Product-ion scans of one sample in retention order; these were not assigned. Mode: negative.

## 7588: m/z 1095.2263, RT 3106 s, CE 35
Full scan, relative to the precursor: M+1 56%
[505.4971, 11] | [605.4495, 11] | [681.6874, 13] | [735.3398, 10] | [747.3321, 9] | [903.5709, 9] | [918.8685, 17] | [919.5527, 100] | [1051.4263, 53] | [1077.3851, 8]

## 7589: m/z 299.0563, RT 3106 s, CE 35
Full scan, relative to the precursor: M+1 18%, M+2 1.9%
[284.1038, 100]

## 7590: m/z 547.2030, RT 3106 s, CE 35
[199.0674, 30] | [241.1711, 34] | [253.0522, 59] | [295.2100, 9] | [299.1786, 84] | [325.1911, 12] | [385.1498, 10] | [487.2808, 8] | [502.5264, 23] | [503.1413, 100]

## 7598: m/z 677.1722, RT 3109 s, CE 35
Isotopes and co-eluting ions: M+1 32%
[591.2427, 4] | [633.1688, 100]

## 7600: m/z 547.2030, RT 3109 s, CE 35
[199.1541, 38] | [241.1829, 35] | [253.0254, 45] | [269.0884, 30] | [299.0556, 69] | [325.1251, 22] | [385.2320, 14] | [427.2429, 7] | [487.2143, 10] | [502.9670, 100]

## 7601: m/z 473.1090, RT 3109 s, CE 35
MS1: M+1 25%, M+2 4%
[268.0867, 17] | [269.0578, 100] | [413.1287, 16]

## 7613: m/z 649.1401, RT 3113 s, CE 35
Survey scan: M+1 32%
[472.2989, 44] | [473.3364, 36] | [503.2327, 66] | [588.2612, 42] | [589.2473, 65] | [604.4659, 61] | [605.2455, 100] | [607.3082, 69] | [630.2228, 57] | [631.2301, 87]

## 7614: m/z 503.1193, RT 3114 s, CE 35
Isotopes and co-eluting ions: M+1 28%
[283.2005, 3] | [284.1245, 9] | [297.0490, 3] | [298.0950, 13] | [299.1552, 46] | [341.0337, 2] | [428.2108, 2] | [443.2110, 13] | [488.1537, 100] | [489.1929, 5]

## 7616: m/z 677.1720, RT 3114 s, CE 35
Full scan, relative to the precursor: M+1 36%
[587.2148, 4] | [591.2720, 3] | [617.1552, 2] | [633.1691, 100]

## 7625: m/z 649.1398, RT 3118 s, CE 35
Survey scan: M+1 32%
[472.3235, 19] | [473.3311, 25] | [503.2601, 25] | [589.2465, 66] | [604.4296, 45] | [605.2461, 100] | [607.2335, 31] | [613.2973, 20] | [630.2249, 39] | [631.3785, 68]

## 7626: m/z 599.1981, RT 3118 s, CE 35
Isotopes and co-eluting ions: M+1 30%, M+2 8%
[199.0270, 15] | [241.0967, 3] | [285.1870, 8] | [373.1886, 6] | [399.1384, 89] | [417.2414, 16] | [539.3386, 2] | [555.2230, 100] | [581.2813, 16]

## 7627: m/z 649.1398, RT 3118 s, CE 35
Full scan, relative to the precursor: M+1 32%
[455.1330, 18] | [473.3163, 70] | [504.1673, 44] | [587.4879, 39] | [588.3872, 24] | [605.3123, 26] | [606.2506, 57] | [613.1578, 32] | [631.1955, 100] | [632.2654, 92]

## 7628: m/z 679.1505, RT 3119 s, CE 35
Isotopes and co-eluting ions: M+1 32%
[588.2543, 10] | [589.0752, 5] | [618.1507, 3] | [619.2169, 6] | [633.4792, 9] | [634.2286, 61] | [635.1414, 100] | [646.2479, 4] | [660.4026, 4] | [661.2559, 9]

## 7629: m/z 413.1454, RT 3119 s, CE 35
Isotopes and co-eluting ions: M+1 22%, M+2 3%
[179.0838, 8] | [194.0808, 16] | [209.0808, 100]

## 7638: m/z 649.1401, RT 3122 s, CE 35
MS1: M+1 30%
[473.4479, 26] | [503.1014, 18] | [588.2418, 25] | [589.2968, 26] | [605.1970, 100] | [606.2388, 18] | [607.2709, 23] | [613.1879, 17] | [630.2722, 42] | [631.3798, 58]

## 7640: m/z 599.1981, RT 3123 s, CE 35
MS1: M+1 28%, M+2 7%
[199.1273, 14] | [241.1455, 3] | [285.1000, 9] | [373.2690, 7] | [399.1060, 87] | [417.2140, 18] | [467.1323, 2] | [555.2281, 100] | [581.2310, 24]

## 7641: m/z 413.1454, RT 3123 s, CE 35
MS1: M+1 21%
[179.0133, 9] | [194.0707, 16] | [209.0215, 100]

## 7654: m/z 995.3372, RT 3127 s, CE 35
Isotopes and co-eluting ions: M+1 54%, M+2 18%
[449.0841, 31] | [545.5090, 34] | [907.1774, 31] | [945.3866, 39] | [946.9385, 67] | [948.7272, 51] | [951.4122, 43] | [965.7655, 100] | [976.5470, 53] | [977.5288, 76]

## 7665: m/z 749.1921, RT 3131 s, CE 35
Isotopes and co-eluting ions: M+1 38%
[300.2493, 5] | [587.1707, 4] | [647.2119, 11] | [661.1756, 40] | [687.2182, 16] | [701.1239, 4] | [703.0877, 3] | [704.5849, 17] | [705.2689, 100] | [731.2587, 10]

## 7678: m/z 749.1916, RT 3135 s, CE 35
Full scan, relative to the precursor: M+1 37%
[587.1682, 3] | [647.2177, 3] | [661.1631, 34] | [687.1226, 12] | [705.0403, 100]

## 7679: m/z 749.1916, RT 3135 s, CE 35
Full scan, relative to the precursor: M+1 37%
[440.9436, 54] | [538.6060, 57] | [573.6403, 52] | [605.2659, 47] | [647.3903, 43] | [701.4542, 61] | [705.3322, 67] | [706.2586, 72] | [731.1539, 100] | [732.4366, 64]

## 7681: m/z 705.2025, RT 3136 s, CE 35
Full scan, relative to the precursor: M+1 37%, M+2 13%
[587.1680, 19] | [605.2108, 7] | [647.1644, 7] | [659.2097, 2] | [661.1443, 100] | [687.1531, 33]

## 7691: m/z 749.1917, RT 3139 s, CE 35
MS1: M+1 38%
[523.2424, 2] | [587.2849, 5] | [605.2929, 3] | [647.1154, 2] | [659.3271, 2] | [661.2452, 45] | [687.0856, 13] | [705.0991, 100] | [730.1989, 3] | [731.2746, 6]

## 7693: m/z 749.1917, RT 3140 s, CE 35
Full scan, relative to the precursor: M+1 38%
[523.3995, 60] | [530.4745, 36] | [553.3139, 27] | [573.9499, 50] | [599.7493, 82] | [689.2637, 100] | [706.0496, 67] | [707.3585, 66] | [731.4780, 67] | [732.3597, 34]

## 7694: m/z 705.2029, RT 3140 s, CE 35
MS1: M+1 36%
[587.1967, 19] | [605.2344, 7] | [647.2043, 3] | [659.0865, 2] | [661.1431, 100] | [687.1181, 29]

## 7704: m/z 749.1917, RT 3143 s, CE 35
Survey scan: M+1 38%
[517.1633, 47] | [525.2485, 74] | [606.5281, 36] | [659.2623, 64] | [703.9276, 47] | [706.0453, 54] | [707.2374, 57] | [718.0589, 42] | [731.6525, 100] | [732.5020, 34]

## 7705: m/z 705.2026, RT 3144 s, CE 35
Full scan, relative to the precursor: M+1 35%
[587.1655, 21] | [605.1588, 7] | [647.1862, 3] | [661.1336, 100] | [687.1288, 31]

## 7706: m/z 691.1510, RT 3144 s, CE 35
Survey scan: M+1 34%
[515.3032, 19] | [589.5707, 23] | [590.3891, 100] | [591.3648, 21] | [647.2267, 16] | [649.3903, 11] | [658.2587, 20] | [659.2215, 16] | [672.5682, 8] | [673.4232, 18]

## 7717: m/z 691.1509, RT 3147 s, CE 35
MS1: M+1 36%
[515.3676, 23] | [589.2224, 28] | [590.2679, 100] | [611.3124, 19] | [631.3219, 19] | [647.2902, 21] | [658.2482, 48] | [659.3307, 59] | [672.5363, 25] | [673.3338, 54]

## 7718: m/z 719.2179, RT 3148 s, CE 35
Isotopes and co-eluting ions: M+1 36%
[269.1015, 31] | [449.3170, 7] | [545.1420, 100] | [563.1616, 37] | [599.2489, 2]

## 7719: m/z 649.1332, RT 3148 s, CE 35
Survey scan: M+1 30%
[298.1803, 8] | [299.2408, 4] | [313.1115, 100] | [355.1532, 10] | [473.3800, 8] | [587.3550, 7] | [588.1782, 24] | [589.3096, 34] | [606.2946, 11] | [607.2787, 31]

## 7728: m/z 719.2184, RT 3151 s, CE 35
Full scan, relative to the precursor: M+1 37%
[269.0780, 33] | [449.3373, 7] | [545.1827, 100] | [563.1423, 39]

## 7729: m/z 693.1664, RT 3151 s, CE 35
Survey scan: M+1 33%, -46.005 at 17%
[517.3055, 100] | [617.1491, 7] | [631.3613, 10] | [633.3063, 20] | [649.2775, 19] | [657.1852, 11] | [660.3282, 11] | [661.2919, 8] | [674.7150, 34] | [675.4061, 33]

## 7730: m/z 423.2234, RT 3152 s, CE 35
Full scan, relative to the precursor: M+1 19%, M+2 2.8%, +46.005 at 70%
[160.9857, 12] | [233.0934, 3] | [291.2580, 100]

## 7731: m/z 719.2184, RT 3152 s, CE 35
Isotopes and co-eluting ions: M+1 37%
[269.1535, 33] | [270.1616, 4] | [449.2472, 7] | [545.2709, 100] | [546.2278, 18] | [563.1912, 34] | [564.1656, 9]

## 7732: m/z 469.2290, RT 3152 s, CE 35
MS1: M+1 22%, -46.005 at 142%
[305.0785, 2] | [325.1053, 14] | [367.2435, 3] | [423.3232, 100]

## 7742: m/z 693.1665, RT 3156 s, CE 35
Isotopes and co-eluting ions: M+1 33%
[517.3451, 100] | [563.3084, 4] | [617.2822, 8] | [631.4604, 3] | [632.6192, 5] | [633.3563, 13] | [648.8745, 10] | [657.1586, 8] | [661.2487, 10] | [675.3047, 32]

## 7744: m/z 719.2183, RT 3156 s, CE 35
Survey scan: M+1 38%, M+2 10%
[269.1194, 37] | [270.1922, 5] | [449.2595, 8] | [545.2336, 100] | [546.2187, 26] | [563.1718, 35] | [564.1668, 9] | [599.2117, 2]

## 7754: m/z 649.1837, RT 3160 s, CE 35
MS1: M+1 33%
[297.0687, 4] | [298.0886, 8] | [313.1580, 100] | [355.0771, 13] | [517.0462, 3] | [588.3471, 2] | [589.2532, 6] | [605.1700, 6] | [606.5065, 6] | [607.1887, 18]

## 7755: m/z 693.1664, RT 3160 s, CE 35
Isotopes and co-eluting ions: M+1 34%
[517.3221, 100] | [518.4200, 13] | [631.3796, 6] | [633.3363, 16] | [643.2528, 5] | [649.3193, 13] | [657.2823, 6] | [661.2399, 12] | [675.2868, 56] | [676.2661, 8]

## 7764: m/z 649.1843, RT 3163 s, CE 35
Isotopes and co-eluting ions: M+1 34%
[297.1317, 4] | [298.1405, 8] | [313.0923, 100] | [355.0381, 12] | [517.1050, 3] | [588.2073, 3] | [589.1965, 7] | [605.1594, 5] | [606.3646, 6] | [607.2316, 20]

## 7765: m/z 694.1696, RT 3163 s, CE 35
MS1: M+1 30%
[517.3224, 100] | [518.3452, 23] | [631.2797, 7] | [633.2453, 28] | [643.4168, 12] | [649.3406, 9] | [657.2864, 6] | [661.1177, 7] | [675.1856, 62] | [676.1671, 19]

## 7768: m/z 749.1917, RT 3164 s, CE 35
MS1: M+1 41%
[523.3694, 20] | [525.2109, 15] | [537.3452, 20] | [599.2101, 15] | [661.1443, 27] | [663.0042, 22] | [703.1434, 24] | [704.9771, 100] | [730.2972, 14] | [731.1359, 22]

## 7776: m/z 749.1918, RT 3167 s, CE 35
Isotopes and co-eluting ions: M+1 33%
[523.2154, 16] | [587.0793, 14] | [588.2862, 19] | [607.1812, 10] | [661.1771, 26] | [663.1503, 14] | [687.2604, 21] | [703.0710, 15] | [705.0905, 100] | [731.2167, 27]

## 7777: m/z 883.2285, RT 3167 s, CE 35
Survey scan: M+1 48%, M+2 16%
[291.1734, 6] | [367.2030, 16] | [658.9600, 2] | [839.0397, 100]

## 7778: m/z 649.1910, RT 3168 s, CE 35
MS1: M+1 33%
[297.0773, 5] | [298.0907, 9] | [313.1370, 100] | [355.1947, 12] | [517.1942, 3] | [588.3784, 7] | [589.1454, 9] | [605.1779, 9] | [606.3770, 12] | [607.1603, 20]

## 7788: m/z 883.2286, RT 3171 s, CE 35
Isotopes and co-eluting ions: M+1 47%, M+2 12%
[291.2039, 6] | [367.0711, 17] | [659.1491, 3] | [839.0786, 100]

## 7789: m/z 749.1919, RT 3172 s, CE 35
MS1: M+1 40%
[575.3242, 29] | [587.1463, 31] | [588.1339, 92] | [589.2764, 28] | [605.1668, 18] | [606.2945, 32] | [661.1200, 21] | [687.1724, 23] | [703.0804, 10] | [705.0502, 100]

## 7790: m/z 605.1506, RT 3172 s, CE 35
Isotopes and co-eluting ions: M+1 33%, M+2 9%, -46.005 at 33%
[269.0862, 100] | [311.1205, 5] | [443.1320, 5] | [455.2979, 3] | [473.1479, 33] | [545.1468, 33] | [563.2472, 75] | [582.4739, 3]

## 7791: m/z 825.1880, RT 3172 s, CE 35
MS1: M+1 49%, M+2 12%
[480.2201, 3] | [649.3344, 10] | [681.3984, 6] | [707.4604, 3] | [774.1634, 5] | [777.5402, 2] | [781.1732, 100] | [795.2950, 3] | [806.5746, 8] | [807.4044, 5]

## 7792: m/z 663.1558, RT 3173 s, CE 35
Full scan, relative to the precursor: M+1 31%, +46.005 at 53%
[563.2794, 100] | [587.2274, 34] | [588.1912, 2] | [631.0526, 29]

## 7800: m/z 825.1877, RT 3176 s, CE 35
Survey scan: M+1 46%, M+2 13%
[484.9814, 10] | [609.1290, 3] | [649.4211, 6] | [662.2310, 3] | [663.3362, 3] | [728.0827, 4] | [780.6794, 32] | [781.2868, 100] | [806.3067, 7] | [807.3819, 14]

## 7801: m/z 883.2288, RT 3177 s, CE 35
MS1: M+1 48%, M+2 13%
[291.0799, 11] | [367.1116, 19] | [659.0336, 3] | [839.0916, 100] | [865.4979, 2]

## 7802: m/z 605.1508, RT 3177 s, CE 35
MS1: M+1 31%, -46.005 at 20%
[269.0790, 100] | [311.1649, 5] | [443.1810, 6] | [455.1907, 2] | [473.1848, 30] | [545.1983, 35] | [563.1432, 67]

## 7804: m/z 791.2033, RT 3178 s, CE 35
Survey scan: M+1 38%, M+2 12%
[747.1095, 100]

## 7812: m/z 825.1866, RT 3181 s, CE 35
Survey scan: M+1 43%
[596.9987, 4] | [648.3743, 4] | [661.2796, 4] | [703.2838, 4] | [737.4038, 3] | [751.1885, 3] | [781.0058, 100] | [799.7633, 4] | [806.2870, 15] | [807.2602, 8]

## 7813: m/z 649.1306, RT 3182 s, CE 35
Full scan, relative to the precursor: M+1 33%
[298.0795, 6] | [313.2017, 100] | [355.1562, 14] | [473.3726, 19] | [588.3903, 16] | [589.2334, 94] | [605.1984, 26] | [606.3238, 17] | [607.2248, 61] | [631.2608, 11]

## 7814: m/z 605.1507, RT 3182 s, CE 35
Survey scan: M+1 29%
[269.0911, 100] | [311.1230, 4] | [443.2009, 5] | [455.1813, 3] | [473.1740, 34] | [545.2126, 34] | [563.1535, 69]

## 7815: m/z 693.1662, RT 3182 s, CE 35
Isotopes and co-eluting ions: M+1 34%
[517.3561, 100] | [547.2952, 72] | [618.2351, 29] | [633.4224, 20] | [648.1702, 24] | [649.2840, 87] | [660.2797, 64] | [661.3823, 35] | [674.2631, 25] | [675.4108, 71]

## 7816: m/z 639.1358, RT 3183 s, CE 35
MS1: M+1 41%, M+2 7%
[300.1380, 5] | [301.0909, 16] | [315.1681, 10] | [323.0566, 4] | [463.0964, 100] | [477.1105, 20]

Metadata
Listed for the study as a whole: Petroselinum crispum, blank sample
Instrument: LTQ-FT (Thermo Fisher Scientific)
Run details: cultivar: Paramount; organism: Petroselinum crispum; treatment: greenhouse grown; tissue: shoot
Title: LC-MS analysis of parsley
